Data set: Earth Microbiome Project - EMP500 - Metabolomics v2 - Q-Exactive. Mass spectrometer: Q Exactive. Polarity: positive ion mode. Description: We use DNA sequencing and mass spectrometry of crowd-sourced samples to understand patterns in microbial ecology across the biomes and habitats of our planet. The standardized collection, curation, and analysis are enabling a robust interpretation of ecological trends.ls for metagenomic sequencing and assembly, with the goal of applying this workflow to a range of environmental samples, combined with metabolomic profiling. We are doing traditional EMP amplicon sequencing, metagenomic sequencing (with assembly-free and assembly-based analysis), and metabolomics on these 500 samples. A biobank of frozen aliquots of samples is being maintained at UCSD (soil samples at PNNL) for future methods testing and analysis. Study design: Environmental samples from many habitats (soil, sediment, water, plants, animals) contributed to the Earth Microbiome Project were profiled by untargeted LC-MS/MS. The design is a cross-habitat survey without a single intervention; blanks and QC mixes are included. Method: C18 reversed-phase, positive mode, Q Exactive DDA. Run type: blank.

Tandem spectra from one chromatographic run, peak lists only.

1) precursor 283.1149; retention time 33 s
- 63.9978 ... 6
- 177.0551 ... 16
- 283.1145 ... 100

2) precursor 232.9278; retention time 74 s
- 84.9597 ... 100
- 158.9276 ... 63
- 162.9800 ... 41
- 176.9380 ... 56
- 232.9280 ... 65

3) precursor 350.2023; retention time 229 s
- 71.0494 ... 2
- 85.0643 ... 2
- 99.0438 ... 5
- 107.0484 ... 3
- 109.0647 ... 3
- 149.0590 ... 3
- 196.1802 ... 2
- 332.1542 ... 3
- 332.1902 ... 3
- 350.2009 ... 100

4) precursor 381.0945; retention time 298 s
- 81.0700 ... 9
- 93.0697 ... 9
- 95.0854 ... 7
- 105.0698 ... 5
- 107.0855 ... 6
- 125.0962 ... 6
- 163.0736 ... 11
- 209.1166 ... 11
- 210.1204 ... 10
- 381.0943 ... 100

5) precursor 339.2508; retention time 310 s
- 67.0545 ... 7
- 71.0859 ... 10
- 81.0700 ... 12
- 93.0701 ... 7
- 95.0855 ... 10
- 99.0803 ... 10
- 109.1012 ... 10
- 123.0803 ... 8
- 223.1311 ... 11
- 339.2505 ... 100

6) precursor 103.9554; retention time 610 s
- 60.0812 ... 6
- 62.9294 ... 100
- 64.7855 ... 4
- 65.5598 ... 4
- 67.4928 ... 4
- 91.7635 ... 5

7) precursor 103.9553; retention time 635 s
- 50.2143 ... 4
- 54.3036 ... 4
- 54.8018 ... 5
- 55.7976 ... 5
- 59.5086 ... 5
- 62.9294 ... 100
- 64.1031 ... 5
- 81.2936 ... 5

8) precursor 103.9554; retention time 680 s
- 62.9295 ... 100

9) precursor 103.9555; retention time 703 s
- 62.9295 ... 100

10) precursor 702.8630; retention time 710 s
- 90.9766 ... 52
- 158.9640 ... 55
- 226.9514 ... 100
- 294.9390 ... 4
- 362.9259 ... 14

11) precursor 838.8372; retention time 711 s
- 90.9766 ... 39
- 150.8886 ... 3
- 158.9640 ... 45
- 226.9514 ... 100
- 362.9276 ... 21
- 405.1188 ... 3
- 430.9122 ... 10
- 446.7157 ... 3
- 498.8960 ... 4
- 532.8162 ... 3

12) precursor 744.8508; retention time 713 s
- 54.0048 ... 4
- 64.9778 ... 52
- 90.9770 ... 7
- 108.9954 ... 4
- 109.8782 ... 4
- 123.0716 ... 4
- 200.9522 ... 100
- 336.9272 ... 16
- 404.9130 ... 5
- 737.6263 ... 5

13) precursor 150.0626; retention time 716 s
- 67.9352 ... 63
- 68.9430 ... 8
- 105.0334 ... 15
- 106.0368 ... 62
- 118.9431 ... 8
- 126.9719 ... 47
- 140.9512 ... 34
- 144.9825 ... 28
- 146.9743 ... 11
- 150.0632 ... 100

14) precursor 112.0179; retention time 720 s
- 70.9421 ... 100
- 71.9405 ... 4
- 88.0042 ... 3
- 88.9524 ... 61
- 89.0019 ... 34
- 98.0072 ... 20
- 106.9629 ... 16

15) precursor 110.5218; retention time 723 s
- 72.9373 ... 7
- 77.9989 ... 12
- 87.0040 ... 100
- 88.0041 ... 12
- 90.9476 ... 4
- 96.0092 ... 8
- 97.0094 ... 5

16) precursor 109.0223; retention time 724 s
- 67.9352 ... 100
- 68.9430 ... 5
- 72.9374 ... 7
- 77.0013 ... 5
- 85.9455 ... 5
- 86.0064 ... 47
- 87.0041 ... 54
- 90.9477 ... 6
- 95.0116 ... 5
- 96.0092 ... 6

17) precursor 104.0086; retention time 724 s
- 58.0656 ... 3
- 60.9869 ... 5
- 62.9294 ... 53
- 78.9972 ... 14
- 97.0076 ... 100
- 99.0032 ... 6

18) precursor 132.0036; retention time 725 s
- 62.9295 ... 32
- 72.9374 ... 100
- 88.0043 ... 34
- 90.9032 ... 21
- 90.9477 ... 58
- 97.0094 ... 23
- 99.0032 ... 28
- 113.9637 ... 64
- 121.9661 ... 27
- 122.0192 ... 56

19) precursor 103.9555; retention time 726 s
- 60.9869 ... 5
- 62.9295 ... 35
- 78.9972 ... 14
- 97.0076 ... 100
- 99.0032 ... 6

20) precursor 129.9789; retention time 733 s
- 70.9421 ... 17
- 87.0041 ... 100
- 88.9526 ... 31
- 96.0094 ... 16
- 97.0076 ... 43
- 107.9502 ... 15
- 111.9684 ... 13
- 113.9637 ... 36
- 120.0235 ... 12
- 125.9610 ... 25
